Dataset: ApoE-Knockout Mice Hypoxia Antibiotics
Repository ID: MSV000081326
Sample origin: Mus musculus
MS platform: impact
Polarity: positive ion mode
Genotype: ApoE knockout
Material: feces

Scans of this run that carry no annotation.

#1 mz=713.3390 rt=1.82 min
#mz	INTENSITY
106.0653	999
126.0545	371
138.0548	264
144.0672	284
160.0425	556
167.0324	266
168.0670	177
174.0547	609
179.0331	192
183.1476	196
186.0754	480
192.0470	832
193.0538	235
197.0448	310
204.0854	487
211.0709	220
211.1448	232
214.0707	205
215.0546	183
232.0827	158
274.0911	908
275.0936	159
292.1029	213
350.1150	732
351.1185	160
496.3110	236
559.3051	160
656.3610	584

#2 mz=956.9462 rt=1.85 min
#mz	INTENSITY
121.0277	59
126.0552	58
138.0542	97
151.0400	32
167.0337	191
168.0669	55
179.0324	70
183.1488	33
186.0769	103
196.0609	44
197.0449	151
204.0867	268
211.1452	34
214.0726	57
215.0543	64
215.1383	89
232.0829	36
256.0809	86
274.0919	999
275.0954	121
292.1018	355
293.1075	41
295.0768	40
366.1362	73
495.1816	45
751.4353	114
752.4347	37

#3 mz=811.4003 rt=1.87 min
#mz	INTENSITY
121.0287	136
126.0546	337
138.0548	191
144.0650	157
167.0337	347
168.0653	118
179.0337	140
183.1488	75
186.0763	310
196.0601	75
197.0444	220
204.0866	655
211.1438	122
214.0698	99
215.0551	119
215.1392	325
232.0815	84
256.0808	124
274.0918	999
275.0950	149
292.1006	334
308.1953	74
366.1382	86
409.2465	69
495.1815	70
733.4270	77
751.4323	256
752.4367	123

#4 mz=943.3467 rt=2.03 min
#mz	INTENSITY
160.0430	999
161.0456	53
162.0386	33
191.0814	136
350.1161	517
351.1182	87
460.2496	32
462.2662	166
463.2673	47
478.2617	63
480.2754	73
498.2852	50

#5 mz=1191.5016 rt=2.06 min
#mz	INTENSITY
337.2516	116
338.2570	40
462.2670	999
463.2691	282
464.2664	90
478.2596	37
480.2768	753
481.2784	228
482.2771	66
498.2873	667
499.2904	205
500.2902	50
516.2977	157
517.3007	51
995.5690	35
1013.5779	141
1014.5804	80
1015.5754	33
1031.5869	126
1032.5878	81
1033.5907	43
1093.5369	39
1111.5450	99
1112.5472	54
1113.5439	36

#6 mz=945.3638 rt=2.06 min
#mz	INTENSITY
114.0370	72
160.0428	999
161.0439	73
162.0378	62
191.0817	149
337.2505	107
350.1160	412
351.1185	85
352.1164	59
462.2663	533
463.2686	126
464.2668	37
480.2766	237
481.2787	38
498.2865	97
865.4113	33

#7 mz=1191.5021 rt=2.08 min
#mz	INTENSITY
126.0275	64
208.0699	46
270.1436	57
319.2348	66
337.2527	169
355.2615	45
462.1889	55
462.2660	999
463.2684	246
464.2664	89
465.2805	48
476.2490	113
480.2771	761
481.2819	217
482.2738	75
483.2733	44
494.2534	50
498.2873	389
499.2913	179
500.2924	42
512.2815	47
516.2961	81
1013.5731	91
1014.5764	56
1031.5828	98
1032.5833	51
1033.5964	45
1034.5886	40

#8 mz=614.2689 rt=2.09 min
#mz	INTENSITY
107.0857	63
126.0225	128
131.0880	33
133.0997	35
159.1166	44
183.1168	46
185.1331	39
191.1410	40
199.1456	62
208.0633	190
209.1303	79
213.1219	37
213.1631	66
227.1421	94
227.1762	79
241.1976	47
319.2402	183
320.2408	41
337.2514	377
338.2558	155
339.2576	41
340.1568	43
462.2666	999
463.2680	313
464.2675	111
480.2733	149
481.2844	38
498.2889	85

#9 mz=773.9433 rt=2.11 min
#mz	INTENSITY
126.0218	450
159.1164	42
161.1317	49
199.1482	34
208.0641	44
314.1422	30
319.2419	69
337.2520	244
338.2556	67
355.2629	187
356.2644	47
450.2649	35
462.2661	519
463.2685	179
464.2671	51
480.2766	999
481.2794	311
482.2770	87
498.2865	100

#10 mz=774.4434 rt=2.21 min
#mz	INTENSITY
126.0214	71
208.0638	47
209.1322	44
227.1414	65
319.2406	83
337.2513	310
338.2543	95
462.2659	999
463.2690	319
464.2672	91
480.2766	421
481.2781	128
482.2757	47
498.2865	122
499.2896	40
516.2971	35

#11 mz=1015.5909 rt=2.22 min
#mz	INTENSITY
126.0223	42
319.2402	47
337.2515	199
338.2546	63
462.2655	999
463.2685	380
464.2690	130
480.2758	439
481.2782	165
482.2797	61
498.2870	217
499.2920	81
516.2943	80
517.3007	35

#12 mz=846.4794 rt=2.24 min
#mz	INTENSITY
126.0214	95
199.1474	32
208.0632	57
213.1611	35
227.1442	67
241.1629	32
267.1743	119
268.1754	30
276.1182	33
285.1840	39
319.2417	112
331.1855	78
332.1888	46
337.2501	459
338.2555	95
413.2682	34
462.2659	999
463.2653	269
464.2675	108
465.2772	31
480.2764	284
481.2804	91
498.2823	109

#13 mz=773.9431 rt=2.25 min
#mz	INTENSITY
126.0207	98
159.1162	79
187.1480	38
190.1253	40
199.1431	42
208.0651	104
213.0896	44
213.1637	61
227.1431	111
227.1805	39
241.1908	46
295.2393	41
299.1352	61
319.2415	107
337.2528	415
338.2558	95
339.2573	50
352.1581	75
366.1707	40
462.2649	999
463.2697	353
464.2754	170
465.2785	42
474.2780	49
480.2782	288
481.2825	68
498.2874	83
516.2908	50

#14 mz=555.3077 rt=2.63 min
#mz	INTENSITY
85.0285	309
109.1004	179
121.1021	177
122.0274	334
123.0756	155
130.0493	306
133.1011	409
135.1151	359
143.0836	171
144.1043	334
159.1174	193
160.0433	268
161.1345	144
162.0228	149
164.0399	221
183.0652	144
184.0700	237
189.1636	276
190.1665	155
203.1787	389
231.1682	199
245.1800	149
253.1968	155
279.0902	171
333.2032	331
334.2116	171
456.3203	190
555.3065	999

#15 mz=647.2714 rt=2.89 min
#mz	INTENSITY
175.1082	80
190.0891	94
205.0548	59
205.0969	64
215.1150	64
229.0945	60
231.1138	72
255.1100	144
256.1138	59
273.1190	84
274.1190	67
284.1155	70
286.1295	64
287.1372	119
299.1385	999
300.1414	244
301.1228	161
313.1658	66
326.1234	61
327.1344	160
329.1511	75
409.1420	60
413.1686	68
441.1577	130
443.1684	125
444.1834	75
515.2335	64
647.2662	217

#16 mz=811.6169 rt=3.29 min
#mz	INTENSITY
48.9756	46
104.1063	419
127.0635	48
144.1049	55
179.0192	61
184.0734	999
185.0787	84
258.1139	80
291.1575	52
300.2866	49
311.2560	65
359.1009	55
395.3222	54
400.0081	49
408.2305	51
445.2348	88
457.2398	49
476.3145	180
482.3218	153
488.6783	48
494.3239	812
495.2328	52
495.3256	295
496.3317	80
504.3252	103
522.2928	48
562.1647	65
711.3776	52

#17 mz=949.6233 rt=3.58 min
#mz	INTENSITY
104.1064	169
184.0730	387
185.0775	33
459.2460	32
478.3284	67
496.3394	999
497.3423	302
498.3435	61
518.3198	55

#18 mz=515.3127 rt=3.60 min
#mz	INTENSITY
86.0966	36
104.1069	322
146.9819	240
184.0739	32
216.9774	38
313.2733	268
415.2199	40
459.2472	999
460.2510	119
478.3282	46

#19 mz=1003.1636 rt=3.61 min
#mz	INTENSITY
104.1070	378
105.1095	32
184.0733	319
459.2487	248
460.2553	77
478.3281	67
496.3393	999
497.3428	271
498.3462	54
508.3387	35
510.3532	31
518.3206	702
519.3235	216
991.6721	135
992.6739	87
993.6728	39

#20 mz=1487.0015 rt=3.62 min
#mz	INTENSITY
104.1070	90
184.0733	122
478.3303	34
496.3404	999
497.3431	206
498.3445	40
599.4392	35
991.6713	387
992.6742	193
993.6763	59

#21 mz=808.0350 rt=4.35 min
#mz	INTENSITY
65.0658	47
91.0506	45
104.1072	411
146.9815	174
147.9818	57
184.0742	772
185.0786	109
186.0817	45
276.2038	50
281.0998	56
300.2870	49
303.1337	46
341.3018	65
402.1778	54
429.7098	49
487.2797	999
488.2286	53
488.2849	466
508.3834	50
524.3740	68
525.3740	61
543.8274	75
546.3504	869
547.3549	229
548.3658	119
626.5919	46
683.1734	46
806.0042	46

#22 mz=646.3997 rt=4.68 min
#mz	INTENSITY
165.0912	39
187.0750	30
199.0212	112
469.3646	999
470.3661	346
471.3687	49
627.3828	38
646.4016	57

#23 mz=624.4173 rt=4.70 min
#mz	INTENSITY
165.0907	76
331.9537	34
393.9709	62
413.9778	30
455.9873	43
477.9896	54
540.0046	152
558.0182	62
622.0291	999

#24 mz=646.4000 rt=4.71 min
#mz	INTENSITY
163.0014	37
184.0741	88
199.0210	170
468.3578	34
469.3640	999
470.3665	373
471.3709	84
646.3965	60

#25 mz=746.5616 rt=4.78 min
#mz	INTENSITY
121.0663	62
128.0598	80
133.0012	101
133.0848	90
140.0680	95
144.0643	74
146.9782	62
165.0981	72
171.1075	66
184.0422	125
184.0732	999
185.0749	113
212.0920	78
283.1702	74
288.0331	68
289.8882	70
310.3180	68
318.2973	74
362.1376	86
365.2289	66
371.1783	64
383.0305	64
386.0882	66
405.1986	72
463.5096	64
495.9556	62
571.2858	72
588.8148	64

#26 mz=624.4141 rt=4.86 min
#mz	INTENSITY
165.0915	369
166.0949	40
393.9710	62
413.9754	39
455.9872	38
475.9902	35
477.9897	80
540.0062	149
558.0187	63
622.0286	999

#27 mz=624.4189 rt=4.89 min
#mz	INTENSITY
165.0910	62
393.9717	43
415.9697	32
455.9852	49
475.9923	39
477.9883	58
540.0060	150
558.0162	52
622.0283	999

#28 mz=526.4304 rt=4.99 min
#mz	INTENSITY
104.1058	243
105.1078	82
109.1007	75
124.9997	128
133.0885	77
176.9922	67
184.0727	999
191.1879	67
200.9550	73
211.2003	55
230.2120	80
239.1222	73
341.3018	80
342.3074	55
415.3306	67
464.0201	65
465.2412	69
524.2928	65
524.3718	143

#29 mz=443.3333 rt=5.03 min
#mz	INTENSITY
102.0950	28
122.0279	27
123.1183	28
126.0554	42
145.0988	27
163.0184	28
165.0923	42
166.0914	35
197.1286	37
205.1062	39
219.0564	27
251.1753	31
251.9902	27
261.1277	44
275.1355	32
282.1425	27
283.2581	167
291.2189	30
300.2891	26
317.2100	23
337.3062	27
340.3207	37
341.3281	29
400.3311	29
400.8093	28
425.3429	27
439.4417	25
443.3326	999

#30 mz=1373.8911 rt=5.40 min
#mz	INTENSITY
86.0958	55
123.9470	37
126.0531	38
138.0574	97
144.0685	61
168.0667	84
186.0766	348
187.0800	55
204.0323	39
204.0875	651
205.0928	95
206.0884	37
355.1721	45
366.1375	999
367.1406	140
368.1462	39
654.5454	36
684.6511	56
767.1138	36
780.5280	31

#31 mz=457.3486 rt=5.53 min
#mz	INTENSITY
107.0842	32
111.1214	49
148.9232	35
159.8531	34
205.1233	33
210.1592	34
224.9847	37
229.1949	36
261.1150	36
274.1058	32
457.3495	999

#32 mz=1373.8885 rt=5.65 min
#mz	INTENSITY
97.0187	42
126.0518	74
144.0468	39
144.0668	156
164.9767	46
168.0657	67
184.0740	41
186.0772	634
187.0788	71
194.8730	41
204.0852	738
205.0888	39
333.2003	44
335.1879	39
366.0557	55
366.1385	999
367.1424	298
368.1474	55
546.3563	43
549.5120	43
596.3913	44
598.1093	42
684.6500	46
685.6477	56
750.6073	49
780.5447	58
838.4990	39
905.9012	42

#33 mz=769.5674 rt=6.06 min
#mz	INTENSITY
86.0977	32
109.1000	50
146.9804	125
151.1380	31
162.9548	32
164.9718	38
164.9897	47
166.0603	38
184.0734	999
185.0765	110
194.0512	38
223.1426	31
240.2418	35
285.2484	35
562.4767	31
597.4854	58
625.4962	39
627.5407	51
709.4865	40
710.4735	32

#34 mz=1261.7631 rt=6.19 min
#mz	INTENSITY
59.9484	32
126.0545	78
138.0565	96
144.0671	146
145.0747	32
146.9829	48
168.0634	110
184.0756	34
186.0761	445
187.0760	58
204.0513	91
204.0859	609
205.0907	55
325.1077	31
366.0041	32
366.1392	999
367.1404	226
368.1441	56
554.5076	31
555.5128	44
572.5302	145
573.5291	39
616.2448	39
650.4453	33
734.5938	41
780.5483	32
781.5764	32

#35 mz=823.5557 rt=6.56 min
#mz	INTENSITY
127.1106	46
146.9819	116
148.9917	44
183.1376	100
184.0740	278
185.0773	73
201.1470	104
241.1440	141
283.9948	67
305.9716	59
405.2588	111
423.2734	73
441.2806	320
442.2838	86
443.2802	65
507.2949	42
565.5174	44
605.4010	193
606.4090	79
607.4006	56
640.5394	41
640.6013	44
645.4880	52
764.5614	91
764.6024	47
767.5302	45
821.5168	46
823.5531	999

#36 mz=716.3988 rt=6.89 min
#mz	INTENSITY
91.0574	58
111.0430	52
119.0854	999
120.0869	118
129.0533	71
133.0656	154
135.0787	48
171.0128	66
171.0497	41
184.0729	127
199.1112	33
211.0422	42
221.1044	33
237.0986	62
238.0974	38
239.1030	31
251.1109	65
253.1274	44
263.1225	42
269.1228	42
271.1341	71
285.1669	31
303.1807	131
313.1355	33
497.1886	33
699.3729	86

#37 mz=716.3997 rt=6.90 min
#mz	INTENSITY
85.0296	37
91.0525	52
104.0604	45
111.0425	78
117.0697	44
119.0857	999
120.0895	78
129.0562	53
133.0637	111
145.0377	34
157.0282	48
171.0099	43
171.0385	48
184.0740	185
185.0915	37
194.0372	34
199.1123	60
215.1100	44
221.1050	38
237.1014	40
251.1112	51
253.1241	53
271.1329	48
303.1801	154
411.2025	43
417.2229	38
432.2309	35
699.3749	36

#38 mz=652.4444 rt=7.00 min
#mz	INTENSITY
135.0739	66
161.0867	58
162.0869	65
174.0874	52
184.0747	77
218.1529	928
219.1575	195
220.1657	58
250.2504	96
251.2353	61
252.2718	63
258.1761	58
264.2664	422
265.2715	118
266.2783	69
282.2778	135
282.3131	75
284.2941	85
292.2863	52
298.0895	66
368.4175	55
435.2989	999
436.3047	270
437.3039	66
471.3888	54
615.6325	55
633.6517	132
650.5129	66

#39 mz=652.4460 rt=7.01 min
#mz	INTENSITY
86.0977	63
121.1013	68
134.0621	48
149.0836	74
178.1254	87
179.9317	51
200.0414	48
218.1539	999
219.1573	162
220.1644	48
236.2414	68
258.1894	77
264.0680	50
264.2678	408
265.2747	69
266.2839	117
282.2768	114
283.2812	80
285.2954	50
301.2229	63
325.2910	53
368.3929	51
435.3001	928
436.2278	56
436.3008	221
437.2948	71
632.6360	63
649.4440	51

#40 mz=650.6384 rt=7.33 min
#mz	INTENSITY
97.1326	88
117.8993	72
131.0245	81
153.0906	74
158.0881	72
163.0896	72
165.1586	91
218.1557	72
236.2397	105
250.2554	136
251.2543	81
252.2696	98
253.2753	72
264.2697	999
264.3335	79
265.2323	72
265.2740	91
282.2776	200
283.2448	93
292.2990	167
306.2902	93
368.3857	76
477.4352	79
578.1367	76
608.4099	83
609.3834	79
609.4157	76
647.4227	98

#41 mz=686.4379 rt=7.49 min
#mz	INTENSITY
252.2559	49
270.1901	72
275.1554	74
281.9085	66
282.2765	230
283.2777	90
284.2639	62
300.2902	365
301.2851	43
302.2982	51
382.2323	72
498.2826	94
525.8583	76
554.3049	62
610.3925	49
666.6372	43
669.8833	64
679.4566	62
683.5179	57
686.4361	999

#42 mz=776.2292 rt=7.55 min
#mz	INTENSITY
146.9808	130
167.0532	226
184.0720	238
223.0642	426
225.0037	92
239.0878	106
281.0490	341
285.0123	206
297.0820	172
299.0630	646
300.0633	155
301.0601	121
303.0221	228
341.0178	141
342.0225	99
355.0698	999
356.0716	359
357.0669	229
359.0279	384
360.0279	281
371.1018	332
373.0820	210
374.0783	127
375.0772	96
415.0358	93
429.0893	277
430.0845	185
445.1212	96

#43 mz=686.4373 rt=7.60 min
#mz	INTENSITY
103.0854	124
117.0876	106
175.1347	93
177.1098	106
252.2723	75
279.1468	100
282.2110	84
282.2800	264
300.2516	96
300.2884	607
389.2604	124
409.7733	93
467.2938	68
507.9078	106
554.3331	100
604.4578	112
621.4219	140
622.4092	62
665.6337	72
666.4713	62
683.5455	103
684.6648	96
686.4379	999
